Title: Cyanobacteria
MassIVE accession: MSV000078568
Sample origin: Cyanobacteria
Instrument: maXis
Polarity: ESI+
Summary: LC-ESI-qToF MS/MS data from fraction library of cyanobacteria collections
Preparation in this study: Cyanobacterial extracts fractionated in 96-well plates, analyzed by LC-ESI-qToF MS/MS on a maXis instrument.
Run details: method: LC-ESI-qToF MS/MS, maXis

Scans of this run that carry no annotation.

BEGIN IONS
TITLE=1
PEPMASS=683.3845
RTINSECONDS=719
557.412 100
190.057 91
357.187 80
355.205 75
613.350 72
114.058 68
303.144 68
362.928 68
124.094 67
668.520 67
295.264 65
518.469 65
251.161 64
456.223 64
679.406 63
275.250 62
424.234 62
617.584 62
216.161 59
338.224 59
355.077 59
544.199 59
681.505 59
158.965 58
243.955 58
360.168 58
475.002 58
537.564 58
610.377 58
663.468 58
452.379 57
502.186 57
619.554 57
191.055 56
209.036 56
267.005 56
END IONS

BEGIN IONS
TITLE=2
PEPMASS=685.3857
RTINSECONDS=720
683.437 100
150.130 17
158.962 17
682.414 13
271.082 13
175.135 11
362.931 11
559.392 11
226.948 11
559.441 10
419.349 10
189.094 9
664.491 9
328.087 9
422.333 9
681.459 9
330.215 8
329.202 8
683.269 8
174.948 8
211.125 8
501.466 8
233.132 8
227.174 8
620.537 8
245.120 8
460.309 8
502.411 8
624.852 8
226.907 7
533.289 7
191.063 7
273.110 7
315.193 7
327.039 7
376.256 7
END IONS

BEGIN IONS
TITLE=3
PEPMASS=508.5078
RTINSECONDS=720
441.300 100
256.265 90
506.557 90
470.318 72
469.334 59
437.238 56
471.109 55
315.157 54
464.513 54
505.345 49
265.260 47
285.313 41
301.209 41
369.089 41
303.184 40
359.214 39
286.319 38
490.566 38
242.241 36
340.356 36
450.492 34
240.853 34
316.802 34
373.159 34
421.235 34
499.355 34
503.955 34
284.291 32
463.399 32
164.073 31
442.290 31
256.296 31
442.332 31
482.444 31
283.223 30
END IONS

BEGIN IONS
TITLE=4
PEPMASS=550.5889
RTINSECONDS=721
508.546 100
547.593 48
548.594 35
268.305 30
130.160 30
465.247 28
509.554 28
282.319 25
161.057 24
481.263 24
548.356 23
292.091 21
483.537 21
265.983 20
243.948 19
371.148 19
419.252 18
455.340 18
158.966 17
482.275 17
483.261 17
165.045 17
226.946 17
344.988 17
493.564 17
197.136 16
283.119 16
464.508 16
485.258 16
269.300 16
506.392 16
325.358 15
490.359 15
327.219 15
END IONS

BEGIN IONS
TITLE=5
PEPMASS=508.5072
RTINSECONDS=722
441.302 100
471.109 95
437.237 69
257.264 62
438.240 61
506.530 50
315.101 46
150.139 43
505.443 42
244.939 39
354.899 38
472.108 38
226.087 37
505.318 37
464.247 35
116.051 34
465.360 34
506.066 34
333.155 34
282.320 33
284.296 33
304.977 32
171.062 31
372.960 31
375.334 31
104.864 31
223.102 31
439.143 31
303.156 30
254.287 29
270.312 29
324.332 29
371.184 29
469.342 29
464.509 28
492.547 28
END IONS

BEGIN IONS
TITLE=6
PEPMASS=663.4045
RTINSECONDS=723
495.268 100
496.267 52
226.955 43
439.201 38
223.096 37
383.147 35
607.392 30
551.324 26
234.161 23
440.200 18
224.093 18
335.215 18
141.021 18
660.456 17
158.965 17
661.492 16
362.928 16
608.398 16
351.224 13
237.122 13
304.116 12
123.082 12
484.328 12
110.073 11
201.171 11
626.912 11
169.093 11
170.070 11
294.930 11
309.283 11
394.887 11
165.926 11
602.443 11
265.968 10
430.912 10
660.515 10
END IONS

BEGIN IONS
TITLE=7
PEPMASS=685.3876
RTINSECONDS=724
683.433 100
664.455 98
END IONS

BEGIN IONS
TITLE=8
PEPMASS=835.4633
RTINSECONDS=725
173.080 100
226.955 30
566.892 11
685.435 10
175.124 7
174.084 6
430.918 5
702.855 5
327.320 5
158.965 5
686.433 5
330.987 5
362.936 5
405.003 5
567.886 4
833.552 4
295.090 4
293.145 4
641.063 4
634.880 4
771.485 4
192.129 4
308.261 4
673.885 4
772.477 4
135.002 4
170.028 4
174.157 4
177.155 4
486.340 4
537.902 4
466.315 4
105.108 4
171.058 4
225.115 4
287.228 4
END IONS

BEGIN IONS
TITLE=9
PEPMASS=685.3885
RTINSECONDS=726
683.434 100
END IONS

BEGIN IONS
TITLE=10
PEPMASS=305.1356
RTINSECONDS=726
126.014 100
170.020 97
172.096 83
151.855 78
303.092 71
149.024 64
260.228 64
220.961 63
303.140 47
END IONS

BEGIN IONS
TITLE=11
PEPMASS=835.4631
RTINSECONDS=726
173.078 100
226.953 28
175.121 10
430.909 8
174.081 8
702.858 8
505.970 6
176.138 6
362.927 6
567.887 5
832.719 5
634.874 5
158.967 4
703.937 4
323.151 4
699.936 4
770.838 4
157.124 4
171.059 4
177.136 4
597.368 4
833.167 4
703.135 4
172.120 4
128.071 4
472.906 4
509.314 4
556.882 4
509.413 3
148.069 3
778.610 3
685.436 3
150.129 3
226.912 3
536.232 3
578.143 3
END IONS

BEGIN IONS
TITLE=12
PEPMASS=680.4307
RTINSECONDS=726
663.453 100
495.266 91
496.268 33
664.454 31
551.327 26
439.201 25
607.392 14
552.336 10
665.460 10
440.202 10
384.143 8
678.477 7
497.280 7
441.215 7
383.142 6
135.000 5
677.430 5
677.472 4
609.423 4
455.213 4
603.096 4
613.353 4
553.337 4
423.309 4
456.842 4
137.858 3
368.213 3
471.341 3
265.168 3
608.531 3
390.209 3
339.169 3
481.237 3
409.994 3
495.905 3
663.578 3
END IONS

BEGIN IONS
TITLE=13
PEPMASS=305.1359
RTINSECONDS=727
303.139 100
303.116 62
302.137 59
212.230 45
260.135 44
281.053 42
END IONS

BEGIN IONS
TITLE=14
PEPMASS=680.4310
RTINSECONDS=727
663.451 100
495.265 67
664.455 38
551.329 30
496.269 22
439.202 22
552.325 17
607.388 10
440.211 9
665.456 8
383.137 6
497.273 6
498.257 5
384.144 4
567.343 4
678.487 4
553.328 4
608.387 4
678.394 4
399.328 3
598.375 3
677.453 3
677.503 3
200.110 3
457.706 3
474.933 3
643.908 3
158.963 3
247.173 3
594.437 3
460.216 3
676.430 3
150.131 3
437.195 3
677.760 3
226.944 3
END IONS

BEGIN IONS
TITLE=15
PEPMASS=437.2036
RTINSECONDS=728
300.968 100
158.970 65
329.168 64
389.168 61
399.364 60
371.161 58
233.976 55
434.251 54
320.865 53
372.176 53
435.305 52
434.283 48
435.255 48
265.961 47
107.973 45
435.184 44
173.121 43
373.166 42
END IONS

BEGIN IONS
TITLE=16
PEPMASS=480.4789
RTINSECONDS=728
256.265 100
441.300 98
226.951 55
339.246 49
149.031 45
441.333 42
272.987 40
125.096 39
228.236 39
276.953 39
411.231 39
235.244 38
341.353 37
397.172 37
159.126 36
258.271 36
418.363 34
229.230 33
243.936 33
478.528 32
242.280 31
172.172 30
189.011 30
478.301 30
200.978 30
247.896 30
345.992 30
477.399 30
413.255 29
257.258 27
END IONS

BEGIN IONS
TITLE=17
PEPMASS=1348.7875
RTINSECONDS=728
685.434 100
686.437 44
687.444 23
688.858 9
226.953 8
863.320 6
649.476 6
873.774 6
671.394 6
1078.740 6
528.941 5
495.189 5
430.912 5
871.887 5
974.578 5
1017.296 5
158.965 5
671.260 5
701.411 5
917.263 5
230.009 5
447.906 5
770.636 5
643.376 5
678.574 5
694.326 5
793.105 5
270.976 5
855.504 5
331.120 5
362.930 5
855.830 5
420.090 5
602.328 5
685.541 5
725.783 5
END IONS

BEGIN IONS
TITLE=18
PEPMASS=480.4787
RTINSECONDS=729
441.298 100
256.268 39
442.301 38
257.274 37
478.312 35
477.280 31
315.164 29
192.184 29
284.291 28
476.813 28
343.135 26
132.989 24
181.125 23
440.154 23
229.069 22
416.286 21
175.954 21
477.350 21
401.327 21
179.146 20
185.115 20
223.848 20
358.113 20
227.960 20
299.326 20
307.138 20
446.282 20
107.084 19
415.159 19
468.056 19
478.493 19
165.096 18
256.965 18
411.110 18
247.164 18
437.381 18
END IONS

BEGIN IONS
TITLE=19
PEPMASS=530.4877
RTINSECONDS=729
528.437 100
226.952 33
348.249 23
349.252 18
138.052 12
527.297 11
243.945 9
136.116 9
173.079 9
184.885 8
333.718 8
526.172 8
376.255 8
158.975 8
496.399 8
527.250 8
527.422 8
351.067 7
497.126 7
255.242 7
361.226 7
385.304 7
451.809 7
497.335 7
217.107 7
328.869 7
442.282 7
331.066 7
311.930 6
245.104 6
END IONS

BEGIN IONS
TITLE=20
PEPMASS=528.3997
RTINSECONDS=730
480.512 100
348.249 100
525.289 68
481.514 57
226.950 53
349.252 35
525.602 33
526.288 28
481.682 16
526.582 16
348.311 15
526.805 14
525.572 14
362.936 13
445.413 13
325.057 12
186.783 12
237.134 12
286.133 11
99.072 11
443.542 11
525.857 11
526.388 11
526.848 11
210.120 11
321.882 11
130.157 10
189.047 10
351.115 10
463.766 10
END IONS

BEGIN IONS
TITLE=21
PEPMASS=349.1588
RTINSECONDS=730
347.256 100
183.064 69
347.168 66
347.344 65
218.181 57
204.104 52
225.112 51
263.160 49
130.989 45
331.272 45
347.293 36
END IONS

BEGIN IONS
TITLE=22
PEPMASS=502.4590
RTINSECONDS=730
500.515 100
226.956 86
460.268 59
438.239 46
243.950 43
500.296 43
158.968 41
500.365 40
436.942 39
437.227 38
163.032 38
429.212 36
298.927 35
347.085 35
159.965 34
228.950 34
266.966 33
131.085 33
296.983 33
322.310 33
391.287 33
265.958 32
388.844 31
443.303 31
471.264 31
433.195 30
459.240 30
107.963 29
461.327 29
129.983 28
227.949 28
254.137 28
301.004 28
371.067 28
175.111 28
229.959 28
END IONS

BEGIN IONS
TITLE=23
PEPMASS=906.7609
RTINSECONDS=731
226.951 100
903.565 31
702.862 29
539.244 28
294.937 26
904.551 21
494.563 21
634.876 20
245.102 19
158.966 19
430.914 16
498.918 16
770.851 16
838.837 16
566.883 13
362.927 12
275.132 11
628.247 11
287.241 10
228.962 10
902.587 10
407.239 10
564.274 10
575.406 10
863.911 10
504.352 9
584.880 9
635.919 9
337.143 9
347.282 9
357.071 9
364.936 9
367.225 9
902.770 9
463.214 9
467.325 9
END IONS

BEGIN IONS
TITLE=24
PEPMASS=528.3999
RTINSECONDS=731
480.512 100
348.248 72
481.516 43
525.287 40
226.951 31
349.253 26
526.848 25
526.286 23
256.257 14
158.964 13
482.513 13
525.378 11
447.224 10
324.948 9
326.887 9
480.586 9
525.568 9
323.043 9
461.282 9
381.312 9
511.377 9
525.623 9
156.036 9
185.887 9
256.962 9
317.173 9
313.273 9
454.291 9
482.399 9
217.104 8
394.220 8
149.095 8
326.165 8
521.782 8
150.126 8
END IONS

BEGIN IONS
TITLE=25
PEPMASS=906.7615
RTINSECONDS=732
226.951 100
903.570 33
362.927 27
539.240 26
702.859 25
494.561 24
634.874 21
904.574 20
902.591 19
566.887 16
265.968 16
430.906 16
227.951 15
232.169 13
294.935 13
540.245 13
158.964 13
624.266 12
904.875 12
521.241 12
245.139 11
122.097 11
136.113 11
305.188 11
629.264 11
357.225 11
528.457 11
456.843 11
608.296 11
201.077 10
369.949 10
491.195 10
403.186 10
150.124 10
341.210 10
363.931 10
END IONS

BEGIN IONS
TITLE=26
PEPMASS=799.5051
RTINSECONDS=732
136.111 100
797.717 20
362.924 19
226.952 18
430.911 18
137.114 14
545.383 14
380.240 13
797.590 12
441.291 10
147.120 9
158.970 9
370.278 9
291.271 9
797.531 8
173.083 8
279.152 8
574.428 8
257.086 8
491.442 8
526.405 8
95.919 7
175.032 7
221.920 7
574.352 7
180.157 7
471.312 7
533.274 7
165.165 7
187.151 7
389.227 7
575.377 7
150.129 7
221.071 7
363.279 7
377.274 7
END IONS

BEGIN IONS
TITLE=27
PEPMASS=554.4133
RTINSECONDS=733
508.542 100
551.351 51
326.267 39
509.547 39
552.358 33
551.633 31
551.452 24
375.267 22
506.455 22
552.609 21
282.315 18
374.268 18
265.960 16
327.267 15
487.406 14
510.549 14
226.947 13
170.048 13
514.536 12
254.295 11
376.212 11
158.958 11
481.525 11
240.263 11
276.936 10
272.078 10
485.260 10
217.105 10
297.182 10
349.186 10
328.295 9
483.312 9
362.942 9
148.959 9
226.250 9
352.900 9
END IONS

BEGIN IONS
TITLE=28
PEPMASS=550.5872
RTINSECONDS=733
508.539 100
509.546 48
326.266 35
548.600 32
150.128 26
327.272 21
464.527 21
547.439 21
254.290 20
374.267 18
265.966 18
136.102 18
268.302 16
130.165 16
396.895 16
481.516 15
485.302 15
505.450 15
327.308 14
337.212 14
377.270 14
312.324 14
183.106 14
273.073 14
357.398 14
534.552 14
226.951 13
243.937 13
287.079 13
213.249 13
256.267 13
138.050 12
282.318 12
299.367 12
END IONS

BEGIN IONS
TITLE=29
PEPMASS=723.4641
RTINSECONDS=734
685.435 100
686.433 27
226.950 9
687.438 8
642.481 7
641.474 7
706.547 6
151.135 5
721.572 5
515.888 5
559.299 5
515.369 5
597.411 4
654.445 4
447.903 4
686.965 4
216.193 3
517.903 3
233.079 3
685.222 3
721.384 3
702.613 3
360.232 3
633.316 3
642.645 3
265.959 3
558.758 3
597.454 3
158.966 3
249.151 3
279.142 3
339.290 3
555.273 3
573.265 3
205.081 3
352.907 3
END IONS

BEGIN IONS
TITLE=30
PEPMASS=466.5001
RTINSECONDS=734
463.396 100
266.027 55
464.411 42
130.022 32
329.320 30
235.854 26
137.166 24
284.092 24
463.325 24
261.014 23
365.284 23
366.441 23
399.341 23
420.415 23
464.284 23
329.190 23
401.395 23
303.221 22
423.362 21
156.110 21
123.145 20
243.992 20
463.890 20
149.049 20
422.421 20
427.441 20
47.956 19
256.313 19
388.034 19
275.149 19
END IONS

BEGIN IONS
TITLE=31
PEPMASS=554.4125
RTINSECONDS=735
508.664 100
552.483 25
509.664 24
551.476 22
552.734 22
374.349 17
551.750 12
327.343 10
552.640 9
199.144 9
510.668 8
217.157 8
300.363 7
279.270 7
136.145 6
513.450 6
149.046 6
550.760 6
177.201 6
352.980 6
491.577 6
287.209 6
464.653 6
465.348 6
325.299 6
331.255 6
343.781 6
166.202 6
435.384 6
227.008 5
507.695 5
158.997 5
END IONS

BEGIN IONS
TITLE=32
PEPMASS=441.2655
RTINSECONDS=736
438.340 100
439.342 61
379.176 55
316.240 49
273.135 42
176.108 42
381.287 39
159.002 37
215.036 36
260.953 35
410.277 35
261.152 34
375.211 34
77.973 33
272.971 32
315.231 32
359.254 32
229.161 30
261.187 30
439.442 30
371.247 23
END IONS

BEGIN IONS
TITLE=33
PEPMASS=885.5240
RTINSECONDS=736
607.430 100
533.378 34
608.426 31
881.788 30
606.424 24
609.438 21
534.384 19
494.677 17
683.593 17
786.734 15
883.848 14
159.001 14
219.161 13
549.366 13
607.493 13
263.308 12
227.003 12
882.818 12
816.719 11
883.944 11
767.734 11
285.069 10
449.405 10
219.214 10
569.430 10
200.991 10
331.265 10
652.067 10
413.322 10
483.279 10
625.581 10
826.823 10
149.088 9
173.197 9
365.025 9
423.329 9
END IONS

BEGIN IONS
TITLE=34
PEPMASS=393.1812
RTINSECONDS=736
391.324 100
303.287 77
327.297 69
257.119 63
227.000 53
374.310 53
391.239 52
328.306 51
333.322 51
323.077 48
325.134 48
325.173 47
331.261 47
329.031 46
391.274 46
391.396 41
390.345 33
END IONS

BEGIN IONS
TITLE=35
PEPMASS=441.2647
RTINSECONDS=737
438.242 100
439.244 70
439.333 53
226.960 44
278.929 42
315.164 40
187.058 38
438.448 37
231.088 35
372.173 35
231.133 34
287.966 33
329.179 33
395.358 33
371.204 32
387.670 32
259.125 32
399.270 31
439.488 31
439.218 30
371.164 21
END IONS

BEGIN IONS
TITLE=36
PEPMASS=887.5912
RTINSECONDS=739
885.587 100
683.446 83
494.561 42
607.291 37
885.327 32
608.286 31
226.952 31
785.543 30
466.528 28
883.790 27
884.630 27
606.285 27
533.255 25
883.601 25
207.102 24
884.754 23
158.960 21
467.545 21
885.796 20
610.263 19
495.570 18
499.333 17
606.328 17
549.293 17
583.873 17
357.082 16
653.453 16
449.277 15
684.457 15
283.215 15
338.158 15
496.562 15
769.551 15
532.244 15
567.472 15
592.254 15
END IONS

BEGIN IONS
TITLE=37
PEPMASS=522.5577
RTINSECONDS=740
480.511 100
520.575 47
519.466 41
455.324 32
520.325 30
282.323 28
481.514 27
198.159 26
388.855 26
245.098 25
270.308 25
393.727 25
454.333 25
226.950 24
104.900 23
328.847 23
268.310 23
405.302 23
486.296 22
519.321 22
368.141 22
351.219 21
434.301 21
485.778 21
254.287 21
277.224 21
396.218 21
195.130 20
465.512 20
519.032 20
158.960 19
271.249 19
353.097 19
317.895 19
385.234 19
END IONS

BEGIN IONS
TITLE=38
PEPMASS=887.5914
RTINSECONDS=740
885.587 100
683.447 52
607.288 49
533.245 31
609.279 26
608.287 25
684.447 23
884.637 23
885.727 23
606.271 21
534.249 19
561.439 16
477.358 16
610.261 15
489.350 14
885.339 14
264.097 13
466.541 13
786.553 13
130.008 13
539.252 13
219.114 13
884.772 13
530.523 13
685.443 13
429.243 12
572.313 12
884.689 12
513.336 12
532.232 12
579.292 12
226.951 12
405.260 12
674.424 12
787.563 11
459.351 11
END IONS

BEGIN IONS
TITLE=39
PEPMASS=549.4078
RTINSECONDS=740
547.463 100
547.339 38
503.244 35
282.319 31
465.525 29
465.246 29
481.266 27
547.581 27
519.829 26
508.541 24
254.288 21
455.262 20
298.347 19
467.265 18
153.051 17
441.307 17
503.423 17
428.236 16
521.341 16
421.000 16
486.928 16
177.104 15
215.089 15
226.953 15
323.959 15
107.965 15
370.220 15
462.897 15
508.412 15
312.320 14
446.354 14
521.578 14
547.298 14
158.963 14
529.312 14
546.453 14
END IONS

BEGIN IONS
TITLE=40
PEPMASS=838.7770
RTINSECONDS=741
226.951 100
362.922 31
430.915 28
702.868 26
566.892 25
835.581 16
158.965 15
498.888 15
636.883 13
243.947 12
770.831 12
401.239 12
449.183 11
771.484 11
217.104 11
170.111 11
363.931 11
739.521 11
634.876 10
574.390 10
158.016 9
352.238 9
497.414 9
546.444 9
401.283 9
394.232 9
437.346 9
505.366 9
633.514 9
545.440 8
564.510 8
441.295 8
836.540 8
277.211 8
293.217 8
789.597 8
END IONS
